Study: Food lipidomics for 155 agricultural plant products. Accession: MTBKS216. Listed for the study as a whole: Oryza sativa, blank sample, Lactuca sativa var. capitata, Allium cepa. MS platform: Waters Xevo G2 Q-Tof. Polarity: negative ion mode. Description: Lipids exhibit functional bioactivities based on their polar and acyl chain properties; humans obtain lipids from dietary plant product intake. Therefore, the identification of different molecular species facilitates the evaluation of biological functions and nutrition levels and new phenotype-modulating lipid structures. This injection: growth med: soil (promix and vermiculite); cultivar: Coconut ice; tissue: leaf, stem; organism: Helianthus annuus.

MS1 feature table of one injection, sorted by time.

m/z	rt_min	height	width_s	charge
256.957	13.46	1.9e2	3	-
276.738	13.47	3.3e2	4	-
230.767	13.47	2.2e2	1	-
174.953	13.47	2.0e2	1	-
693.458	13.48	2.0e2	1	-
210.949	13.48	3.9e2	2	-
320.715	13.48	2.6e2	2	-
106.040	13.48	2.5e2	2	-
695.463	13.48	2.2e2	3	-
174.958	13.49	2.1e2	3	-
221.844	13.49	3.5e2	2	-
136.858	13.50	5.8e2	2	-
232.763	13.50	2.8e2	3	-
280.742	13.50	1.7e2	3	-
142.881	13.50	1.5e2	1	-
322.716	13.51	3.0e2	3	-
234.763	13.51	2.3e2	3	-
219.847	13.51	1.8e2	2	-
206.971	13.52	2.8e2	3	-
180.841	13.53	5.3e2	2	-
228.979	13.53	2.6e2	3	-
168.907	13.53	2.3e2	3	-
160.843	13.53	2.0e2	2	-
197.806	13.54	1.6e2	2	-
322.717	13.54	2.6e2	2	-
187.864	13.54	1.7e2	1	-
184.952	13.54	1.5e2	2	-
280.816	13.55	1.8e2	2	-
109.041	13.55	5.6e2	11	-
136.862	13.55	3.0e2	3	-
693.456	13.55	2.8e2	1	-
189.864	13.55	1.9e2	2	-
341.052	13.56	1.6e2	5	-
695.462	13.57	5.2e2	1	-
184.945	13.57	3.6e2	1	-
144.879	13.57	1.7e2	3	-
276.746	13.57	1.6e2	3	-
278.744	13.58	2.1e2	3	-
274.745	13.59	3.3e2	2	-
139.898	13.59	2.0e2	2	-
276.731	13.59	1.4e2	2	-
174.960	13.60	1.5e2	3	-
146.965	13.60	1.5e2	4	-
280.734	13.60	1.5e2	3	-
278.732	13.60	2.2e2	3	-
178.976	13.61	3.0e2	3	-
210.952	13.61	2.3e2	1	-
184.952	13.61	1.9e2	2	-
206.974	13.63	2.8e2	1	-
219.845	13.63	2.2e2	2	-
322.718	13.64	2.4e2	4	-
137.008	13.64	5.2e2	2	-
232.769	13.64	2.0e2	2	-
210.947	13.64	4.9e2	2	-
146.956	13.65	1.6e2	2	-
274.746	13.65	2.0e2	2	-
174.957	13.66	1.8e2	2	-
210.899	13.66	1.5e2	1	-
256.960	13.66	1.6e2	2	-
228.973	13.66	1.6e2	2	-
276.735	13.67	2.0e2	3	-
127.052	13.67	3.1e2	1	-
221.840	13.68	1.5e2	2	-
137.007	13.69	1.9e2	2	-
212.895	13.69	1.8e2	1	-
136.860	13.70	3.6e2	1	-
276.742	13.71	4.0e2	3	-
219.849	13.71	2.2e2	1	-
182.918	13.71	5.6e2	3	-
210.947	13.71	4.8e2	3	-
106.041	13.71	4.4e2	1	-
206.973	13.71	2.8e2	1	-
184.921	13.71	1.9e2	3	-
671.456	13.71	1.8e2	2	-
693.452	13.72	2.0e2	2	-
168.909	13.72	1.5e2	2	-
178.975	13.74	2.4e2	1	-
197.807	13.74	1.9e2	2	-
295.043	13.75	1.6e2	1	-
123.051	13.76	4.3e2	1	-
278.742	13.76	2.2e2	3	-
166.910	13.76	1.7e2	1	-
174.958	13.76	1.7e2	3	-
160.841	13.76	1.5e2	2	-
174.954	13.77	2.0e2	3	-
148.052	13.77	1.5e2	2	-
180.840	13.78	5.5e2	17	-
168.902	13.78	4.2e2	1	-
671.462	13.78	2.0e2	2	-
169.835	13.78	2.4e2	3	-
182.920	13.79	5.2e2	3	-
144.885	13.79	1.5e2	1	-
203.939	13.79	3.2e2	1	-
106.041	13.79	2.9e2	2	-
322.710	13.80	1.8e2	2	-
210.895	13.80	2.5e2	1	-
276.739	13.81	4.2e2	1	-
142.880	13.81	1.6e2	2	-
124.051	13.81	1.9e2	2	-
230.769	13.81	1.9e2	4	-
144.881	13.81	3.0e2	1	-
197.811	13.81	1.7e2	2	-
232.771	13.82	2.7e2	1	-
195.817	13.82	3.8e2	1	-
322.717	13.82	2.7e2	3	-
134.866	13.83	6.8e2	9	-
210.952	13.83	5.2e2	4	-
256.953	13.83	2.8e2	1	-
187.863	13.84	2.1e2	3	-
221.846	13.84	2.1e2	2	-
168.907	13.84	1.5e2	1	-
206.972	13.84	4.3e2	1	-
232.766	13.85	2.4e2	1	-
184.922	13.85	2.4e2	2	-
166.908	13.85	2.1e2	2	-
144.884	13.85	2.0e2	2	-
178.976	13.87	4.2e2	2	-
162.841	13.87	2.8e2	3	-
106.044	13.87	1.5e2	2	-
123.054	13.88	2.7e2	1	-
276.738	13.88	1.9e2	3	-
280.738	13.88	1.6e2	3	-
182.924	13.89	5.3e2	5	-
109.041	13.89	6.0e2	15	-
219.849	13.89	4.9e2	4	-
146.965	13.90	1.8e2	1	-
203.941	13.90	1.9e2	2	-
206.976	13.90	2.9e2	3	-
320.712	13.90	2.5e2	2	-
166.906	13.90	1.8e2	2	-
109.044	13.91	3.0e2	2	-
136.862	13.91	2.5e2	2	-
671.468	13.91	1.8e2	2	-
182.922	13.92	3.4e2	2	-
210.949	13.92	5.6e2	3	-
256.959	13.93	3.2e2	2	-
180.841	13.93	6.2e2	14	-
693.453	13.93	1.6e2	3	-
182.954	13.93	1.5e2	4	-
341.050	13.93	2.7e2	2	-
137.013	13.93	2.5e2	3	-
695.470	13.93	1.7e2	2	-
122.039	13.94	3.5e2	2	-
232.764	13.94	1.9e2	2	-
137.005	13.94	1.7e2	2	-
160.844	13.95	2.4e2	2	-
234.761	13.96	1.8e2	4	-
320.720	13.96	3.3e2	3	-
106.038	13.97	1.7e2	3	-
160.842	13.98	2.9e2	2	-
106.042	13.98	2.5e2	1	-
123.055	13.98	1.5e2	1	-
182.924	13.98	6.6e2	4	-
322.716	13.99	3.3e2	5	-
137.009	14.00	2.4e2	2	-
182.920	14.01	5.6e2	3	-
136.862	14.01	5.4e2	2	-
160.843	14.01	3.4e2	1	-
232.763	14.01	2.9e2	2	-
206.975	14.02	4.3e2	2	-
142.883	14.02	2.2e2	3	-
303.935	14.02	4.2e2	1	-
276.736	14.03	4.0e2	1	-
228.981	14.03	1.6e2	2	-
166.908	14.03	1.4e2	2	-
162.838	14.03	2.4e2	3	-
695.470	14.03	2.3e2	2	-
136.866	14.03	1.8e2	1	-
121.035	14.03	1.5e2	1	-
341.052	14.04	3.4e2	1	-
180.927	14.04	3.0e2	2	-
136.863	14.05	2.0e2	1	-
148.052	14.05	1.5e2	3	-
176.845	14.06	6.8e2	7	-
144.881	14.06	1.5e2	2	-
278.734	14.06	2.2e2	2	-
221.842	14.07	1.8e2	1	-
234.760	14.07	1.6e2	2	-
210.900	14.07	2.0e2	2	-
166.907	14.08	2.9e2	1	-
322.714	14.08	2.6e2	4	-
195.815	14.08	3.2e2	2	-
252.997	14.08	2.6e2	4	-
341.052	14.09	2.0e2	1	-
210.946	14.09	4.3e2	2	-
182.840	14.09	1.6e2	1	-
203.940	14.10	1.7e2	3	-
195.810	14.10	1.6e2	6	-
134.866	14.11	6.5e2	2	-
162.838	14.11	6.3e2	2	-
260.938	14.11	1.9e2	1	-
219.843	14.11	3.7e2	3	-
669.445	14.11	2.3e2	2	-
137.010	14.11	1.8e2	3	-
144.880	14.11	1.7e2	3	-
109.042	14.11	5.4e2	6	-
178.978	14.11	4.0e2	2	-
320.717	14.12	2.0e2	2	-
142.881	14.12	1.6e2	1	-
142.885	14.13	2.4e2	4	-
146.938	14.13	1.5e2	2	-
180.925	14.13	5.8e2	5	-
232.766	14.14	1.7e2	3	-
176.841	14.14	5.4e2	2	-
174.959	14.14	2.1e2	2	-
219.846	14.15	2.4e2	2	-
162.836	14.16	3.1e2	2	-
164.838	14.16	1.8e2	3	-
162.842	14.16	3.5e2	2	-
221.844	14.16	2.8e2	4	-
178.976	14.17	2.0e2	2	-
160.842	14.17	2.4e2	3	-
136.863	14.17	2.0e2	1	-
144.883	14.17	1.8e2	2	-
320.716	14.18	2.5e2	1	-
322.714	14.18	1.8e2	1	-
195.807	14.19	2.7e2	1	-
176.847	14.19	6.2e2	4	-
206.977	14.19	4.2e2	1	-
276.739	14.19	2.1e2	4	-
693.445	14.19	1.5e2	1	-
671.463	14.20	2.2e2	1	-
189.854	14.20	1.8e2	2	-
278.742	14.21	3.4e2	2	-
197.807	14.21	3.2e2	2	-
106.044	14.21	2.8e2	2	-
341.051	14.22	2.0e2	2	-
182.925	14.22	3.3e2	2	-
125.035	14.23	2.2e2	2	-
232.763	14.23	1.9e2	4	-
206.972	14.23	1.7e2	2	-
144.882	14.23	4.1e2	1	-
221.843	14.24	2.6e2	2	-
182.956	14.24	1.4e2	1	-
136.863	14.25	2.7e2	3	-
197.807	14.25	1.6e2	1	-
195.810	14.26	1.8e2	4	-
278.735	14.26	4.2e2	1	-
341.052	14.26	2.0e2	3	-
206.977	14.27	3.3e2	1	-
252.997	14.27	2.2e2	3	-
303.942	14.27	2.2e2	2	-
137.011	14.27	1.6e2	5	-
144.875	14.28	3.2e2	2	-
134.866	14.28	5.1e2	9	-
189.863	14.28	4.1e2	2	-
187.862	14.30	3.1e2	4	-
134.989	14.30	3.0e2	1	-
148.053	14.30	2.1e2	1	-
232.764	14.30	1.9e2	3	-
221.847	14.30	2.6e2	4	-
195.816	14.30	1.6e2	2	-
256.958	14.30	1.5e2	2	-
100.934	14.30	3.8e2	2	-
182.954	14.32	1.6e2	1	-
180.839	14.32	5.8e2	5	-
206.976	14.32	2.7e2	1	-
320.719	14.32	2.0e2	2	-
341.050	14.33	2.5e2	3	-
197.809	14.33	2.3e2	3	-
195.810	14.33	2.1e2	2	-
187.859	14.33	2.4e2	1	-
106.043	14.33	1.6e2	2	-
132.869	14.34	5.5e2	3	-
182.922	14.35	4.1e2	2	-
256.951	14.35	1.7e2	1	-
160.841	14.36	2.2e2	3	-
124.051	14.36	1.5e2	1	-
320.716	14.37	3.9e2	5	-
671.464	14.37	2.3e2	2	-
109.040	14.38	4.7e2	1	-
219.847	14.38	5.1e2	4	-
136.862	14.38	2.9e2	3	-
278.744	14.39	3.5e2	1	-
232.769	14.39	2.2e2	2	-
206.969	14.39	2.2e2	2	-
324.709	14.39	1.5e2	1	-
210.949	14.40	3.4e2	2	-
144.883	14.40	2.7e2	2	-
123.056	14.40	2.6e2	3	-
391.034	14.40	1.6e2	2	-
106.038	14.40	1.6e2	2	-
322.717	14.41	3.2e2	2	-
176.843	14.42	7.0e2	5	-
166.904	14.42	2.1e2	2	-
252.999	14.42	1.7e2	2	-
141.873	14.44	2.4e2	2	-
671.462	14.44	1.9e2	2	-
106.041	14.44	1.8e2	2	-
160.843	14.44	1.9e2	2	-
162.841	14.45	1.5e2	2	-
137.012	14.45	3.1e2	2	-
144.884	14.46	2.6e2	2	-
214.884	14.49	2.5e2	1	-
182.917	14.49	3.1e2	1	-
